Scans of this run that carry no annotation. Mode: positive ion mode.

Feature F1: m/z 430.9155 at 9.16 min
151.0661 (11), 158.9639 (24), 185.8223 (9), 213.8127 (8), 226.9514 (100), 227.9575 (18), 228.9500 (13), 294.9355 (11), 295.9215 (11), 311.2934 (9)

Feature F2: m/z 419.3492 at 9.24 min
150.0230 (21), 216.9200 (21), 217.9295 (20), 226.9531 (48), 282.9795 (24), 372.3214 (20), 417.2422 (23), 417.3451 (21), 417.7508 (17), 419.3450 (100)

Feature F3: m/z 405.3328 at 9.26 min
275.2464 (29), 281.1487 (18), 340.0165 (28), 346.6732 (29), 358.6707 (11), 359.2363 (8), 403.2998 (25), 403.3278 (28), 405.3322 (100)

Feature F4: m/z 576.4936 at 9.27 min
94.0692 (16), 135.0772 (16), 164.9486 (20), 371.1495 (19), 423.1364 (16), 511.3756 (21), 551.3801 (21), 558.6902 (17), 574.4819 (18), 576.4982 (100)

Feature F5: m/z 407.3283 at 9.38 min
181.9086 (21), 192.1088 (33), 294.9352 (19), 347.6955 (24), 349.2671 (21), 359.1709 (31), 391.1959 (26), 405.1711 (20), 405.3222 (22), 407.3257 (100)

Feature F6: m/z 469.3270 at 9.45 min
200.9510 (60), 226.9538 (47), 330.9939 (75), 390.8076 (74), 395.7097 (100), 423.0245 (40), 466.2730 (50), 466.3607 (60), 466.5309 (54), 467.2965 (49)

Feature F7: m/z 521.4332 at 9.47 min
184.8922 (66), 199.0511 (49), 388.8585 (48), 407.9496 (42), 462.4174 (40), 472.8976 (35), 483.7054 (40), 518.3150 (46), 519.3121 (57), 521.4326 (100)

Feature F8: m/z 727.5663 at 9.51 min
158.9639 (25), 352.8671 (16), 592.5162 (16), 685.4352 (31), 686.4373 (17), 689.4517 (18), 724.5491 (15), 724.5916 (15), 725.5664 (17), 727.5732 (100)

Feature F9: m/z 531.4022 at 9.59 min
226.9479 (100), 227.9503 (39), 254.7573 (47), 318.0333 (46), 399.1058 (41), 430.9370 (45), 463.2265 (45), 529.3799 (37), 529.7964 (39), 531.3948 (62)

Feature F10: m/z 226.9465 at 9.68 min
158.9645 (100), 161.0125 (6), 201.7393 (3)

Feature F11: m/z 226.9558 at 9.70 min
91.0398 (10), 145.9535 (30), 158.9630 (100), 159.9608 (22), 184.0955 (22), 184.1306 (3), 187.0810 (27), 210.1126 (25)

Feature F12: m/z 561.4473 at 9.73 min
226.9510 (54), 255.2340 (49), 282.2856 (64), 283.2751 (48), 284.2842 (43), 291.1780 (46), 343.1246 (47), 428.3833 (58), 559.3904 (56), 561.4514 (100)

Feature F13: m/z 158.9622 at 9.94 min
90.9775 (100), 146.0903 (42)

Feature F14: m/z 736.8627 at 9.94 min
158.9646 (77), 226.9479 (100), 362.9240 (90), 430.9145 (60), 501.9073 (48), 566.8978 (66), 633.6386 (52), 634.8771 (62), 698.9943 (50), 702.8555 (89)

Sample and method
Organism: Homo sapiens
Instrument: maXis
Preparation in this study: Skin swabs extracted in 50% ethanol, analysed by LC-MS/MS on a Bruker maXis qTOF.
Run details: material: facial skin swab; time: day 9
Project: 3D molecular analysis of skin surface Time Course -man-Face. MS/MS Data
MassIVE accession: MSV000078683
